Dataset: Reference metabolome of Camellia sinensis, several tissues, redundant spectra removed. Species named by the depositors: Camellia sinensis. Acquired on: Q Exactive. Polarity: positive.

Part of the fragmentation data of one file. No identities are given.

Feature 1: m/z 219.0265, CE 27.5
strong (>30%): 70.0291 219.0269
medium (5-30%): 95.9556 142.1673

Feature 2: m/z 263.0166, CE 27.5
strong (>30%): 263.0159
medium (5-30%): 143.0189 161.0297 206.0258 222.8078

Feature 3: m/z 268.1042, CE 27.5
strong (>30%): 136.0619
medium (5-30%): 268.1041

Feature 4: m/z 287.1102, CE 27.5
strong (>30%): 287.1104
weak (<5%): 101.0086 119.0189 143.0191 161.0298

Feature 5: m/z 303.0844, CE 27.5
strong (>30%): 303.0816
medium (5-30%): 69.0346 85.0291 97.0289 149.1457 184.0505

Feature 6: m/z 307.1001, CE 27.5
strong (>30%): 307.1002
weak (<5%): 205.0554

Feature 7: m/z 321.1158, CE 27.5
strong (>30%): 321.1160
weak (<5%): 219.0722

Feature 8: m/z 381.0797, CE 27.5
strong (>30%): 381.0799
medium (5-30%): 70.2831
weak (<5%): 85.0078 85.6904 138.7239 139.5930 143.6428 224.9481

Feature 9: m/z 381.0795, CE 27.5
strong (>30%): 381.0794
medium (5-30%): 70.3198
weak (<5%): 56.6430 73.1210 106.1089 188.4955 201.0163

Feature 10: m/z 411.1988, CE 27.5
strong (>30%): 411.1989
weak (<5%): 69.7278

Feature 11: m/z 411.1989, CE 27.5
strong (>30%): 411.1989
weak (<5%): 69.3591 249.1473

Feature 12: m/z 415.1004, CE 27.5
strong (>30%): 415.1002
medium (5-30%): 85.0290
weak (<5%): 69.0341 77.9839 104.0712 145.0497 191.8572 250.2860 275.7262

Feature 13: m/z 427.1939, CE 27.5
strong (>30%): 427.1942
weak (<5%): 85.0291 98.9758 139.0393 163.0387 179.0337

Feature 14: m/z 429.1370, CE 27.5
strong (>30%): 429.1374
weak (<5%): 69.0341 69.0705 69.9381 69.9420 73.0290 85.0291 87.0811 97.0289 98.9758 109.0291 116.9863 127.0394 145.0495 237.0290 303.0126 359.0269 381.1145

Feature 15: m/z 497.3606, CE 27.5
strong (>30%): 497.3612
weak (<5%): 81.0707 95.0861

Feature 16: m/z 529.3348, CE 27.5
strong (>30%): 529.3342
weak (<5%): 55.0550 67.0549 69.0341 69.0706 79.0549 81.0340 81.0706 83.0498 85.0288 91.0548 93.0705 95.0495 95.0861 105.0703 107.0858 109.1011 119.0857 121.0649 121.1013 125.0958 131.0858 133.1018 139.0390 145.1010 147.1175 390.4401 499.3189

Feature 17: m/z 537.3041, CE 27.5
strong (>30%): 537.3041
weak (<5%): 203.0534 301.2018

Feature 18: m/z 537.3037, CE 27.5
strong (>30%): 537.3034
weak (<5%): 67.0550 95.0859 301.2023

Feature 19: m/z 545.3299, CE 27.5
strong (>30%): 545.3296
weak (<5%): 81.0703 383.2778 515.3177

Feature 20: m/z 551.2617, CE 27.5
strong (>30%): 551.2622
weak (<5%): 52.9522 63.9303 67.0551 77.8863 81.0341 81.0702 82.0330 82.9391 92.0696 121.0750 170.1264 309.8200 342.0483 347.0972 372.3371 533.2705 548.5190

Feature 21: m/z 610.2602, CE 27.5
strong (>30%): 160.0506 192.0767

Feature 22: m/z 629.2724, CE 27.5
strong (>30%): 629.2733
weak (<5%): 89.0602 133.0867 415.2515

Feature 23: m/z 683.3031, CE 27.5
strong (>30%): 683.3046
weak (<5%): 55.0550 61.0291 67.0551 69.0342 69.0706 79.0549 81.0342 81.0706 85.0291 91.0547 93.0705 95.0860 97.0290 105.0704 107.0862 109.1017 119.0856 121.1011 133.1016 135.1168 145.1013 147.1172 161.0963 267.0895 439.1941 467.1899 485.1708

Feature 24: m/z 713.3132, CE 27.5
strong (>30%): 713.3159
weak (<5%): 61.0291 67.0549 69.0342 69.0708 70.9869 81.0343 81.0706 85.0293 91.0548 93.0708 95.0861 105.0704 107.0861 121.1015 193.1229 207.0656 267.0911 285.1011 467.1932 469.2069 485.1762 695.3245

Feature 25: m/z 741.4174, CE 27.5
strong (>30%): 741.4196
weak (<5%): 55.0554 67.0551 69.0709 78.0190 79.0551 81.0707 91.0548 93.0708 95.0861 105.0702 107.0860 109.1018 119.0865 121.1018 129.9570 131.0862 135.1170 335.2610 530.3897 535.6415

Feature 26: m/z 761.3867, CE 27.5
strong (>30%): 761.3868
weak (<5%): 57.0343 67.0550 69.0709 79.0550 81.0705 83.0500 91.0551 93.0704 95.0860 97.0290 107.0860 184.0742 198.8006 283.1547 289.0176 337.2755 338.2747 535.2660 546.3885 715.4095
